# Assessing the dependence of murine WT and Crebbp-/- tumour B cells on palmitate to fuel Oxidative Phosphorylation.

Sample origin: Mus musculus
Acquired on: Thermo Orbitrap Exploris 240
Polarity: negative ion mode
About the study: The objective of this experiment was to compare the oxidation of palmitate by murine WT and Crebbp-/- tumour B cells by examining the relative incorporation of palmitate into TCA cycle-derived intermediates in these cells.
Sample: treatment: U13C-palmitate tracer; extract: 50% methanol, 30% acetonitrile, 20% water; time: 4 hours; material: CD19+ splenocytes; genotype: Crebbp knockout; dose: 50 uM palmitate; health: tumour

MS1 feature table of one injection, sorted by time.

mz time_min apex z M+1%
242.944 8.35 5.0e4 - -
136.962 8.35 4.5e4 - -
306.051 8.35 4.4e4 - -
238.016 8.35 4.3e4 - -
286.014 8.35 3.9e4 - -
280.036 8.37 6.5e5 1 7
548.191 8.37 6.0e5 1 16
427.125 8.37 5.8e5 1 12
449.107 8.37 2.9e5 1 16
365.125 8.37 1.8e5 - -
168.043 8.37 1.7e5 - -
731.257 8.37 1.6e5 - -
95.962 8.37 1.6e5 - -
152.012 8.37 1.5e5 - -
759.279 8.37 9.2e4 - -
570.173 8.37 7.5e4 - -
180.952 8.37 7.4e4 - -
632.174 8.37 7.1e4 - -
610.191 8.37 6.4e4 - -
174.947 8.37 6.0e4 - -
626.168 8.37 4.6e4 - -
98.974 8.37 4.5e4 - -
118.952 8.37 4.3e4 - -
443.102 8.37 4.3e4 - -
226.049 8.37 4.2e4 - -
167.035 8.37 4.0e4 - -
122.985 8.38 2.4e5 - -
132.026 8.38 6.6e4 - -
228.064 8.38 5.4e4 - -
681.229 8.40 1.5e5 1 64
520.144 8.40 1.3e5 1 33
339.085 8.40 8.0e4 - -
703.211 8.40 6.3e4 - -
423.030 8.40 5.2e4 - -
522.151 8.40 4.8e4 - -
337.078 8.41 1.8e5 1 38
814.266 8.41 8.3e4 - -
301.065 8.41 4.7e4 - -
340.088 8.41 4.6e4 - -
631.200 8.43 2.0e5 1 59
634.210 8.43 1.8e5 1 62
709.250 8.43 7.2e4 1 47
816.273 8.43 5.9e4 - -
817.276 8.43 5.3e4 - -
235.170 8.43 3.6e4 - -
315.096 8.45 6.7e5 1 29
317.103 8.45 2.6e5 - -
116.929 8.45 1.9e5 - -
318.106 8.45 1.3e5 1 31
653.182 8.45 8.8e4 1 46
452.147 8.45 7.5e4 1 45
116.007 8.45 6.7e4 - -
393.074 8.45 6.2e4 - -
661.229 8.45 4.9e4 - -
178.054 8.45 4.0e4 - -
788.226 8.45 3.8e4 - -
89.044 8.46 2.2e5 - -
448.134 8.46 1.9e5 - -
450.140 8.46 1.6e5 - -
526.184 8.46 1.3e5 1 39
451.144 8.46 1.1e5 - -
449.137 8.46 9.6e4 - -
117.010 8.46 7.2e4 - -
681.204 8.46 6.3e4 - -
473.126 8.46 6.2e4 - -
213.017 8.46 4.3e4 - -
789.230 8.46 4.0e4 - -
301.023 8.46 3.9e4 - -
474.129 8.46 3.7e4 - -
290.060 8.48 5.3e5 - -
90.047 8.48 2.3e5 - -
91.050 8.48 7.4e4 - -
472.122 8.48 6.6e4 - -
528.191 8.48 5.9e4 - -
446.082 8.48 5.4e4 - -
684.214 8.48 5.3e4 - -
303.024 8.48 4.7e4 - -
305.030 8.48 4.7e4 - -
265.068 8.48 4.4e4 - -
499.141 8.48 4.2e4 - -
172.010 8.48 4.2e4 - -
629.149 8.48 4.1e4 - -
288.053 8.49 5.0e5 - -
291.063 8.49 3.4e5 - -
345.125 8.49 2.4e5 - -
292.067 8.49 1.8e5 - -
346.128 8.49 1.5e5 1 29
293.070 8.49 8.7e4 - -
470.116 8.49 8.7e4 1 47
683.211 8.49 7.5e4 - -
659.221 8.49 5.2e4 - -
625.136 8.49 5.0e4 1 56
438.059 8.49 5.0e4 - -
682.208 8.49 4.5e4 - -
660.225 8.49 3.8e4 - -
344.978 8.49 3.6e4 - -
343.118 8.51 6.3e5 1 37
498.137 8.51 7.4e4 - -
444.076 8.51 7.0e4 - -
309.032 8.51 5.9e4 - -
136.041 8.51 5.7e4 - -
554.206 8.51 5.6e4 1 51
501.147 8.51 5.4e4 - -
445.079 8.51 5.2e4 - -
500.144 8.51 5.2e4 - -
442.069 8.51 4.7e4 - -
236.004 8.51 4.4e4 - -
305.022 8.51 4.2e4 - -
205.960 8.51 3.9e4 - -
303.015 8.51 3.9e4 - -
737.272 8.51 3.7e4 - -
311.038 8.52 5.3e4 - -
520.119 8.52 3.6e4 - -
300.049 8.54 8.7e4 - -
156.019 8.54 8.1e4 - -
187.988 8.54 8.1e4 - -
302.056 8.54 4.4e4 - -
334.126 8.55 4.3e5 1 12
154.012 8.55 2.1e5 - -
155.016 8.55 5.0e4 - -
186.041 8.55 4.6e4 - -
157.022 8.55 4.5e4 - -
196.011 8.55 4.2e4 - -
165.058 8.57 1.0e5 - -
159.030 8.57 5.8e4 - -
548.166 8.57 5.2e4 - -
365.100 8.58 1.4e5 1 29
194.005 8.58 8.9e4 - -
168.028 8.58 3.7e4 - -
180.952 8.58 3.6e4 - -
367.107 8.60 5.4e4 - -
173.009 8.60 4.5e4 - -
96.985 8.61 3.8e4 - -
177.040 8.63 9.7e4 - -
261.029 8.63 7.2e4 - -
181.014 8.63 5.4e4 - -
167.054 8.63 3.6e4 - -
383.973 8.65 5.4e4 - -
174.947 8.65 4.0e4 - -
76.970 8.66 3.8e5 - -
96.977 8.66 1.3e5 - -
286.014 8.66 4.7e4 - -
326.125 8.66 3.7e4 - -
305.995 8.68 9.6e4 - -
193.014 8.68 4.1e4 - -
377.142 8.69 1.7e5 - -
487.100 8.69 1.5e5 1 18
313.931 8.69 5.4e4 - -
181.072 8.69 3.9e4 - -
288.058 8.69 3.8e4 - -
95.980 8.71 2.1e5 - -
155.947 8.71 3.7e4 - -
117.929 8.72 1.6e5 - -
558.064 8.72 1.4e5 - -
154.062 8.72 5.9e4 - -
194.940 8.72 4.6e4 - -
293.176 8.72 4.6e4 - -
310.902 8.72 4.5e4 - -
206.047 8.74 3.2e5 1 8
174.955 8.74 1.4e5 - -
343.063 8.74 9.0e4 - -
276.932 8.74 7.6e4 - -
258.921 8.74 7.3e4 - -
336.898 8.74 6.4e4 - -
268.071 8.74 6.2e4 - -
166.015 8.75 6.2e5 1 7
154.947 8.75 3.4e5 - -
429.058 8.75 2.6e5 1 15
232.925 8.75 2.4e5 - -
122.025 8.75 2.4e5 - -
173.958 8.75 1.8e5 1 16
229.083 8.75 1.2e5 - -
250.037 8.75 1.2e5 - -
272.019 8.75 1.1e5 - -
165.058 8.75 1.1e5 - -
355.098 8.75 8.8e4 - -
198.954 8.75 7.7e4 - -
290.029 8.75 6.6e4 - -
308.058 8.75 6.5e4 - -
421.168 8.75 4.8e4 - -
228.932 8.75 4.4e4 - -
233.924 8.75 4.0e4 - -
235.954 8.77 1.1e5 - -
118.051 8.77 6.8e4 - -
208.935 8.77 6.8e4 - -
222.915 8.77 6.1e4 - -
229.012 8.77 5.7e4 - -
240.023 8.77 5.4e4 - -
534.117 8.77 4.7e4 - -
164.035 8.77 4.6e4 - -
451.040 8.77 4.3e4 - -
298.914 8.77 4.2e4 - -
147.030 8.79 5.8e5 - -
122.968 8.79 7.0e4 - -
386.182 8.79 4.6e4 - -
188.939 8.79 4.1e4 - -
195.906 8.80 4.7e5 - -
272.883 8.80 4.3e5 - -
192.911 8.80 1.5e5 - -
100.986 8.80 1.2e5 - -
